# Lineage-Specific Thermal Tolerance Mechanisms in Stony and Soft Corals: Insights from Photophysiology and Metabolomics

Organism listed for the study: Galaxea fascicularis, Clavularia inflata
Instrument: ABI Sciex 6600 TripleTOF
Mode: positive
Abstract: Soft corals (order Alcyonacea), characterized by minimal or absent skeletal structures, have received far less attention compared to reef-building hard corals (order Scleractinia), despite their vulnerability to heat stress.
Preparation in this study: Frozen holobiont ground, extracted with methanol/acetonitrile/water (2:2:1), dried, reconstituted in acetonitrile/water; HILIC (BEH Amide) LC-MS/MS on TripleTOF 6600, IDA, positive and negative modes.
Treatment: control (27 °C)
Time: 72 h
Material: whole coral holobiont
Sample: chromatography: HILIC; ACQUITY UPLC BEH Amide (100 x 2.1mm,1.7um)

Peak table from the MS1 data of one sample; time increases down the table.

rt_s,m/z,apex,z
371,597.011,2.9e6,-
371,996.666,2.7e6,-
371,793.763,2.6e6,-
371,928.745,2.4e6,-
371,689.774,2.3e6,-
371,862.772,2.3e6,-
371,872.892,2.3e6,-
371,707.791,2.2e6,-
371,911.705,2.1e6,-
371,1135.613,2.1e6,-
371,773.756,2.1e6,-
371,1058.670,2.1e6,-
371,879.719,2.0e6,-
371,921.711,1.9e6,-
371,858.722,1.9e6,-
371,765.241,1.9e6,2
371,930.725,1.9e6,-
371,849.222,1.9e6,-
371,1005.691,1.9e6,-
371,964.686,1.8e6,-
371,880.822,1.8e6,-
371,992.700,1.8e6,-
371,769.799,1.7e6,-
371,838.227,1.7e6,2
371,844.724,1.7e6,-
371,914.904,1.6e6,-
371,1111.653,1.6e6,-
371,878.719,1.5e6,-
371,241.975,1.5e6,-
371,908.744,1.4e6,-
371,877.748,1.4e6,-
371,1070.652,1.3e6,-
371,718.796,1.2e6,-
371,890.942,1.2e6,-
371,748.793,1.2e6,-
371,1144.630,1.2e6,-
371,891.208,1.1e6,2
371,794.751,1.1e6,-
371,922.213,1.0e6,-
372,351.001,1.5e7,1
372,740.778,1.1e7,1
372,515.008,9.6e6,1
372,572.807,8.3e6,-
372,817.720,7.8e6,1
372,774.858,7.2e6,-
372,848.720,6.8e6,1
372,822.782,6.6e6,-
372,780.769,6.2e6,1
372,832.900,5.1e6,-
372,666.791,5.0e6,1
372,798.819,4.8e6,-
372,702.974,4.7e6,-
372,790.889,4.6e6,-
372,147.115,4.6e6,-
372,943.688,4.4e6,1
372,646.794,4.3e6,-
372,636.793,4.0e6,-
372,519.824,3.5e6,-
372,866.730,3.4e6,-
372,965.676,3.3e6,-
372,390.994,3.0e6,-
372,886.732,2.8e6,-
372,541.820,2.8e6,-
372,766.928,2.7e6,-
372,752.757,2.7e6,-
372,168.099,2.6e6,-
372,864.751,2.5e6,-
372,838.810,2.4e6,-
372,732.256,2.4e6,-
372,1102.629,2.2e6,-
372,210.957,2.2e6,-
372,712.258,2.2e6,2
372,952.708,2.2e6,-
372,472.997,2.1e6,-
372,659.276,2.0e6,-
372,626.291,2.0e6,2
372,904.784,2.0e6,-
372,73.197,1.9e6,-
372,553.312,1.9e6,-
372,276.914,1.8e6,-
372,899.727,1.8e6,-
372,784.977,1.8e6,-
372,1034.712,1.7e6,-
372,1164.637,1.7e6,-
372,796.241,1.7e6,2
372,1007.667,1.6e6,-
372,109.026,1.6e6,-
372,1038.666,1.5e6,-
372,860.212,1.5e6,-
372,835.757,1.4e6,-
372,938.863,1.4e6,-
372,530.829,1.4e6,-
372,983.710,1.4e6,-
372,802.779,1.3e6,-
372,354.895,1.3e6,-
372,941.721,1.2e6,-
372,953.698,1.1e6,-
372,1030.151,1.1e6,-
372,825.739,1.1e6,-
372,857.739,1.0e6,-
